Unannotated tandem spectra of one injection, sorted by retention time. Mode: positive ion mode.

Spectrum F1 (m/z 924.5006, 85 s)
TALL [50-100%]: [922.009]
SHORT [0-15%]: [153.064, 175.982, 245.930, 301.052, 321.923, 321.948, 344.960, 453.962, 510.379, 566.942, 677.985, 733.742, 751.883, 753.651, 780.968, 789.983, 791.008, 795.288, 824.582, 839.192, 895.271, 922.334]

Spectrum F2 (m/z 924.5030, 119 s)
TALL [50-100%]: [922.012]
MEDIUM [15-50%]: [677.999]
SHORT [0-15%]: [196.029, 229.920, 231.068, 339.946, 427.378, 453.964, 534.727, 566.942, 614.819, 732.190, 763.768, 789.988, 790.047, 827.448, 829.183, 853.745, 857.615, 922.877, 922.947]

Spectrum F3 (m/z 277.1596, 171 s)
TALL [50-100%]: [275.017]
MEDIUM [15-50%]: [195.091, 259.994, 261.992]
SHORT [0-15%]: [98.974, 124.087, 127.072, 129.046, 131.999, 156.025, 157.066, 165.033, 174.131, 176.090, 179.108, 180.080, 180.982, 181.078, 189.086, 195.005, 196.099, 197.117, 203.143, 207.052, 207.091, 209.052, 212.098, 218.170, 227.102, 232.021, 234.016, 243.140, 246.224, 259.164, 260.990, 275.143]

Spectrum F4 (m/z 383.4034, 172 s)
TALL [50-100%]: [251.125]
MEDIUM [15-50%]: [160.031, 177.086, 189.089, 196.105, 211.099, 252.126, 265.137, 279.152, 351.179, 363.192, 365.201, 367.270, 381.184, 381.227]
SHORT [0-15%]: [95.086, 123.039, 130.081, 135.082, 147.081, 151.080, 152.084, 153.062, 155.069, 165.043, 172.035, 175.143, 193.088, 196.776, 215.121, 267.127, 277.102, 333.170, 337.084, 349.202, 375.698]

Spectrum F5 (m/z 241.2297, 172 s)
TALL [50-100%]: [99.045, 105.071, 109.099, 123.042, 123.120, 140.141, 162.972, 163.109, 174.985, 183.100, 193.084, 239.194]
MEDIUM [15-50%]: [97.065, 97.999, 108.061, 114.044, 121.102, 123.080, 124.994, 141.068, 145.102, 155.104, 165.030, 165.087, 165.128, 167.066, 168.817, 175.104, 178.089, 179.048, 189.924, 201.987, 207.129, 208.095, 211.070, 225.133]

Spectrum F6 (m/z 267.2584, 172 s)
TALL [50-100%]: [149.056, 265.145]
MEDIUM [15-50%]: [85.014, 97.063, 105.071, 119.087, 133.098, 139.076, 148.012, 149.095, 152.045, 159.084, 160.077, 160.097, 163.112, 170.057, 170.109, 173.059, 173.140, 179.046, 181.104, 181.948, 188.117, 191.111, 195.072, 209.084, 211.099, 215.142, 223.130, 232.142, 234.111, 245.049, 247.089, 251.121, 251.159, 254.085]

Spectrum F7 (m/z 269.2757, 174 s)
TALL [50-100%]: [267.121]
MEDIUM [15-50%]: [105.070, 145.063, 150.064, 193.083, 267.162]
SHORT [0-15%]: [125.984, 134.112, 151.084, 152.035, 158.102, 161.062, 173.093, 175.104, 175.143, 175.178, 189.130, 191.103, 194.089, 203.060, 205.100, 208.109, 211.151, 213.130, 222.075, 227.066, 233.153, 239.182, 246.042, 247.148, 249.106, 250.128, 252.235, 253.728, 254.080, 260.967]

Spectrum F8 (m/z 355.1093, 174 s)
TALL [50-100%]: [352.930]
MEDIUM [15-50%]: [95.047, 149.058, 168.096, 205.121, 207.007, 217.098, 276.168, 277.180, 339.902, 353.227]
SHORT [0-15%]: [131.090, 145.102, 154.060, 164.073, 168.060, 174.094, 185.132, 203.100, 204.092, 212.071, 227.087, 237.100, 239.136, 252.045, 257.124, 260.157, 273.002, 275.135, 277.204, 300.134, 317.165, 338.906, 351.225, 352.233, 353.159]

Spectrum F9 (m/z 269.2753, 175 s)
TALL [50-100%]: [267.118]
SHORT [0-15%]: [90.118, 107.093, 115.055, 123.889, 129.139, 140.058, 142.077, 154.070, 163.007, 180.027, 180.992, 182.045, 182.092, 183.118, 186.057, 193.081, 198.104, 202.097, 206.212, 208.058, 208.138, 210.120, 211.082, 211.165, 214.981, 217.019, 217.081, 226.027, 226.137, 231.133, 235.132, 240.081, 245.051, 251.134, 267.164]

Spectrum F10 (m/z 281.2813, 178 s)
TALL [50-100%]: [99.041, 111.047, 115.000, 127.040, 138.104, 141.913, 151.053, 161.134, 175.091, 177.097, 178.062, 186.080, 203.111, 205.085, 216.115, 223.152, 238.115, 240.004, 243.217, 248.163, 265.016, 265.171, 279.118]
MEDIUM [15-50%]: [135.045, 159.129, 172.988, 173.049, 175.117, 201.083, 203.069, 207.134, 217.113, 225.112, 237.174, 247.127, 249.072]

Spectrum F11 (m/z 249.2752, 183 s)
TALL [50-100%]: [131.085, 233.155, 247.133]
MEDIUM [15-50%]: [93.070, 107.041, 111.047, 123.080, 123.113, 125.017, 127.078, 129.073, 135.084, 145.096, 147.074, 147.120, 151.099, 159.118, 160.026, 161.022, 161.130, 172.128, 173.101, 173.131, 177.132, 178.094, 179.059, 189.097, 189.131, 190.138, 191.146, 203.179, 207.137, 209.103, 211.133, 229.136, 247.214]

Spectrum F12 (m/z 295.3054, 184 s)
TALL [50-100%]: [109.096, 160.131, 175.118, 199.144, 217.125, 279.205, 293.243]
MEDIUM [15-50%]: [107.086, 111.082, 124.024, 135.116, 142.077, 143.083, 157.100, 163.105, 170.990, 173.101, 179.062, 180.019, 183.077, 193.098, 195.116, 199.105, 207.100, 217.967, 218.999, 231.149, 237.051, 247.061, 253.142, 253.247, 265.216, 266.121, 275.157, 280.160, 293.136]

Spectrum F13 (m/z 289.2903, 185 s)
TALL [50-100%]: [105.067, 131.088, 135.076, 143.089, 145.111, 185.134, 200.977, 204.179, 207.138, 209.116, 211.133, 229.121, 231.135, 273.217]
MEDIUM [15-50%]: [60.073, 109.062, 125.058, 133.102, 147.079, 162.054, 163.076, 167.035, 169.964, 173.067, 178.062, 187.091, 187.116, 191.141, 191.779, 204.142, 226.098, 248.142, 262.070, 264.210, 265.097, 287.178]

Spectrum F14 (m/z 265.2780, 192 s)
TALL [50-100%]: [105.069, 171.120, 197.064, 204.108, 207.118, 207.140, 219.106, 235.165, 237.122, 247.169, 263.132, 263.162]
MEDIUM [15-50%]: [112.045, 121.104, 123.043, 125.110, 127.054, 143.083, 145.098, 150.055, 155.094, 156.177, 159.062, 167.108, 175.104, 181.062, 188.125, 191.182, 199.150, 231.162, 239.136, 241.072, 243.128, 245.154, 247.130, 253.153]

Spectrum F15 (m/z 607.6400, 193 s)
TALL [50-100%]: [315.156]
MEDIUM [15-50%]: [316.160]
SHORT [0-15%]: [128.074, 173.138, 248.038, 477.255, 560.293]

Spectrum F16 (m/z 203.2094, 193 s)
TALL [50-100%]: [103.054, 105.070, 117.049, 120.082, 122.095, 183.132]
MEDIUM [15-50%]: [74.021, 107.023, 113.959, 115.980, 118.070, 119.082, 121.019, 130.009, 132.045, 133.103, 137.134, 138.967, 139.004, 143.997, 146.089, 146.995, 156.976, 157.103, 158.105, 161.093, 162.973, 163.109, 165.131, 173.129, 181.075, 181.995, 183.091, 187.111, 187.135, 201.167]

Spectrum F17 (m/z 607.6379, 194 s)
TALL [50-100%]: [315.158]
MEDIUM [15-50%]: [316.161]
SHORT [0-15%]: [255.137, 317.160]

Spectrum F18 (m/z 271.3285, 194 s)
TALL [50-100%]: [129.068, 135.082, 143.092, 145.043, 145.100, 149.091, 155.084, 159.070, 165.123, 168.104, 187.108, 203.108, 207.149, 212.089, 225.119, 239.115, 240.147, 254.214, 255.170, 269.128]
MEDIUM [15-50%]: [97.989, 107.087, 113.096, 141.069, 152.954, 155.112, 157.102, 159.115, 171.118, 185.108, 215.102, 225.146, 231.174, 236.167, 237.112, 255.110]

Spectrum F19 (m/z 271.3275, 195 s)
TALL [50-100%]: [105.066, 115.051, 121.067, 140.111, 142.078, 148.116, 160.069, 161.053, 162.067, 165.125, 168.040, 185.134, 188.116, 189.122, 191.105, 193.016, 195.951, 203.097, 205.138, 207.204, 211.137, 215.133, 217.158, 221.119, 226.150, 238.094, 241.128, 242.133, 246.918, 252.005, 253.137, 253.192, 255.087, 255.154, 256.207, 269.067]

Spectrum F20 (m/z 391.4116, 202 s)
TALL [50-100%]: [303.119, 389.196]
MEDIUM [15-50%]: [147.115, 151.043, 154.070, 157.036, 164.109, 177.126, 193.123, 197.053, 202.066, 231.099, 233.144, 237.159, 247.128, 250.151, 251.099, 253.140, 255.093, 265.097, 271.153, 295.195, 307.149, 315.047, 315.156, 329.174, 345.165, 357.202, 373.204, 374.197, 376.250]
SHORT [0-15%]: [151.076, 188.078, 259.164, 274.100, 350.711]

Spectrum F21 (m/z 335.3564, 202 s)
TALL [50-100%]: [233.116, 257.149, 269.104, 315.195, 333.162, 333.206]
MEDIUM [15-50%]: [91.053, 101.059, 109.022, 131.084, 142.084, 143.087, 145.093, 155.108, 161.131, 177.129, 182.104, 185.096, 187.154, 193.120, 197.095, 201.120, 214.929, 215.192, 217.121, 220.099, 225.136, 232.109, 235.138, 259.148, 269.196, 297.187, 299.157, 307.214, 313.118, 316.195]

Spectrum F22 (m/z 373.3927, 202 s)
TALL [50-100%]: [132.074, 135.061, 137.061, 138.030, 149.088, 149.135, 155.129, 172.118, 185.143, 187.075, 203.177, 205.084, 205.121, 209.063, 219.117, 221.133, 228.146, 233.113, 233.171, 248.154, 257.115, 286.162, 287.128, 295.187, 297.199, 301.171, 305.911, 329.175, 330.993, 335.220, 341.202, 345.164, 353.190, 355.194, 357.175, 371.178]

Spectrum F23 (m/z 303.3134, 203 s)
TALL [50-100%]: [121.108, 142.079, 161.128, 165.135, 180.088, 181.067, 186.093, 187.143, 195.080, 197.131, 200.121, 213.133, 215.183, 237.014, 245.117, 247.211, 255.904, 264.159, 273.147, 283.209, 286.194, 301.139, 301.173, 301.214]
MEDIUM [15-50%]: [129.067, 131.083, 162.842, 165.095, 169.062, 173.127, 209.136, 221.047, 239.180, 261.070, 261.993, 279.076]

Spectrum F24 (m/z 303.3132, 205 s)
TALL [50-100%]: [151.035, 301.176, 301.222]
MEDIUM [15-50%]: [117.068, 121.038, 129.067, 133.062, 133.102, 138.107, 142.058, 144.140, 154.083, 156.095, 163.074, 173.130, 181.220, 185.086, 200.120, 200.156, 205.125, 207.138, 223.066, 229.154, 230.935, 231.178, 242.139, 243.172, 243.214, 255.100, 255.185, 257.125, 257.188, 261.069, 262.187, 287.145, 301.011]

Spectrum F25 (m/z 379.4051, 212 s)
TALL [50-100%]: [313.177, 335.215, 377.208, 377.234]
MEDIUM [15-50%]: [99.043, 111.043, 117.070, 128.076, 143.103, 145.065, 150.101, 150.957, 153.020, 155.082, 157.098, 161.132, 165.133, 173.064, 178.129, 187.124, 191.070, 203.145, 249.076, 252.115, 259.147, 292.202, 295.160, 307.186, 308.181, 316.684, 329.175, 343.237, 350.179, 361.232, 364.258, 365.218]

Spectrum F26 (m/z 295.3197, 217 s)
TALL [50-100%]: [160.136, 193.121, 217.131, 275.199, 293.242]
MEDIUM [15-50%]: [100.957, 104.102, 111.116, 135.117, 137.997, 144.047, 144.095, 145.035, 149.076, 157.058, 160.087, 161.132, 171.081, 177.128, 178.063, 185.126, 186.056, 193.165, 203.055, 203.968, 219.091, 221.027, 222.191, 231.176, 249.186, 252.087, 252.162, 253.158, 257.195, 270.092, 293.169]

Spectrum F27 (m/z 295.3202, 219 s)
TALL [50-100%]: [144.041, 145.044, 160.135, 224.903, 293.209, 293.243]
MEDIUM [15-50%]: [53.051, 97.063, 110.001, 129.073, 133.098, 137.061, 137.103, 145.102, 149.068, 153.013, 156.095, 157.063, 162.054, 165.070, 171.102, 187.110, 191.099, 192.107, 209.086, 213.162, 216.993, 221.195, 231.110, 241.199, 246.116, 252.169, 257.248, 275.161, 275.202, 293.275]

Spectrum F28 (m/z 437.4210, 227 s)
TALL [50-100%]: [239.167, 435.236]
MEDIUM [15-50%]: [123.079, 127.020, 135.038, 158.954, 177.074, 183.102, 191.069, 194.087, 195.097, 196.104, 205.110, 210.158, 221.110, 223.089, 244.171, 251.090, 255.131, 259.068, 271.137, 301.111, 306.137, 317.892, 319.206, 325.120, 336.178, 341.215, 347.147, 351.685, 359.873, 385.709, 397.203, 399.225, 400.174, 419.211]

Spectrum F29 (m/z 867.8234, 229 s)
TALL [50-100%]: [453.167]
MEDIUM [15-50%]: [437.198, 454.169, 455.168]
SHORT [0-15%]: [95.047, 163.951, 165.087, 194.131, 235.135, 247.142, 259.093, 265.142, 270.966, 303.065, 315.131, 329.857, 357.168, 372.143, 374.184, 391.195, 397.184, 423.287, 433.271, 438.190, 439.202, 450.275, 451.261, 451.331, 452.255, 453.242, 455.215, 456.172, 484.241, 501.257, 533.312, 627.513]

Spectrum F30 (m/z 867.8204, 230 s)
TALL [50-100%]: [453.167]
MEDIUM [15-50%]: [437.194, 454.171]
SHORT [0-15%]: [365.176, 438.199, 451.269, 452.225, 453.248, 453.264, 455.165, 456.189, 456.224]

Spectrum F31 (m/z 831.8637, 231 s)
TALL [50-100%]: [437.194, 438.198]
MEDIUM [15-50%]: [417.223, 419.241, 421.259]
SHORT [0-15%]: [119.083, 131.022, 133.995, 158.966, 167.066, 189.048, 193.093, 199.116, 255.049, 261.150, 272.133, 292.035, 293.107, 305.117, 305.209, 366.249, 389.226, 415.199, 416.230, 417.285, 418.225, 421.164, 422.214, 437.306, 439.195, 444.176, 449.302, 453.162, 455.170, 499.210, 592.235]

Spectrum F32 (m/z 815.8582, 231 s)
TALL [50-100%]: [437.193]
MEDIUM [15-50%]: [399.210, 401.229, 403.243, 438.196]
SHORT [0-15%]: [165.125, 210.106, 211.076, 227.096, 235.144, 245.117, 269.083, 278.145, 278.980, 279.033, 315.174, 326.980, 402.236, 404.239, 405.219, 405.254, 421.272, 439.199, 441.229, 448.198, 453.163, 454.176, 456.253, 459.173, 483.300, 530.311, 550.255, 563.154, 569.204, 612.316, 621.185]

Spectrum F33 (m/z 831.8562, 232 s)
TALL [50-100%]: [437.195]
MEDIUM [15-50%]: [417.221, 438.194]
SHORT [0-15%]: [109.097, 135.117, 191.058, 218.085, 219.064, 232.980, 286.965, 311.055, 315.181, 350.428, 356.274, 381.209, 384.206, 403.161, 415.237, 418.227, 419.241, 420.239, 421.253, 422.248, 435.220, 436.271, 439.193, 439.222, 441.230, 453.174, 465.279, 467.202, 476.723, 577.044, 583.307, 663.217, 829.426]

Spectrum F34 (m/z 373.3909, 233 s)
TALL [50-100%]: [67.014, 101.005, 103.106, 131.079, 140.110, 145.100, 162.972, 167.012, 177.148, 179.107, 181.116, 189.083, 189.102, 191.077, 205.092, 207.140, 224.123, 236.155, 243.135, 250.979, 251.049, 259.142, 263.139, 285.171, 287.123, 288.179, 301.028, 304.126, 313.177, 337.200, 339.196, 349.212, 356.879, 357.205, 359.190, 371.224]

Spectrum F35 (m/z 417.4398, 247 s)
TALL [50-100%]: [219.094, 243.168, 331.151, 415.214]
MEDIUM [15-50%]: [137.103, 147.077, 159.016, 159.112, 167.066, 179.142, 188.952, 191.058, 199.069, 203.038, 203.143, 212.156, 218.973, 231.104, 237.116, 239.099, 242.164, 249.101, 253.083, 285.131, 299.204, 308.153, 351.248, 352.204, 356.165, 375.182, 385.776, 397.150, 399.213, 400.216, 401.232, 402.227]

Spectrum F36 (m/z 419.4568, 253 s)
TALL [50-100%]: [417.222]
MEDIUM [15-50%]: [167.064, 249.111, 331.152, 333.168, 341.198, 403.253]
SHORT [0-15%]: [109.112, 124.056, 151.065, 153.072, 175.078, 177.081, 195.987, 198.970, 212.074, 217.163, 229.085, 229.163, 250.151, 261.176, 263.131, 264.126, 268.128, 275.171, 282.189, 292.166, 307.172, 341.404, 348.157, 357.256, 374.161, 400.218, 404.252, 405.268, 417.134]

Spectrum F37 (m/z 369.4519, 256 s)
TALL [50-100%]: [295.188]
MEDIUM [15-50%]: [98.028, 109.102, 113.020, 157.116, 171.113, 191.111, 197.118, 217.155, 229.076, 231.041, 233.053, 236.198, 240.180, 254.186, 255.202, 277.152, 296.197, 302.716, 318.670, 326.197, 333.216, 351.247, 352.182]
SHORT [0-15%]: [123.129, 133.099, 139.074, 147.120, 163.071, 211.076, 261.965, 269.126, 284.208, 292.220, 308.258, 354.264]

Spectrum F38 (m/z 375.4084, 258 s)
TALL [50-100%]: [191.069, 373.236]
MEDIUM [15-50%]: [115.075, 192.070, 261.110, 297.178, 315.199, 357.205, 359.226, 361.228]
SHORT [0-15%]: [107.051, 131.093, 136.064, 138.063, 145.064, 150.074, 167.041, 167.087, 171.120, 178.071, 190.111, 204.077, 208.092, 222.114, 239.179, 247.143, 256.248, 264.088, 271.163, 275.117, 277.222, 287.128, 287.214, 319.249, 337.866, 347.235]

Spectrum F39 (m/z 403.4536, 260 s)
TALL [50-100%]: [401.229]
SHORT [0-15%]: [106.066, 107.085, 142.070, 145.100, 153.003, 165.090, 173.135, 174.084, 179.105, 189.138, 217.125, 220.094, 222.120, 241.165, 243.168, 276.163, 303.245, 313.140, 322.689, 324.711, 325.190, 329.194, 330.158, 348.131, 359.149, 360.009, 360.988, 366.295, 369.218, 372.106, 373.212, 384.203, 385.198, 388.246, 400.828]

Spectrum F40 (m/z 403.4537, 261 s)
TALL [50-100%]: [401.233]
SHORT [0-15%]: [136.035, 143.083, 193.130, 205.113, 213.001, 219.107, 231.093, 232.092, 245.028, 246.125, 248.967, 249.033, 265.102, 268.977, 269.173, 270.153, 271.128, 272.079, 273.140, 274.160, 275.156, 283.204, 289.110, 295.067, 295.974, 305.148, 323.065, 325.199, 343.198, 349.239, 360.203, 362.283, 365.018, 379.183, 401.020]

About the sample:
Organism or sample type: Cyanobacteria
Acquired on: maXis
Preparation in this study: Cyanobacterial extracts fractionated in 96-well plates, analyzed by LC-ESI-qToF MS/MS on a maXis instrument.
Method: LC-ESI-qToF MS/MS, maXis
Data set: Cyanobacteria
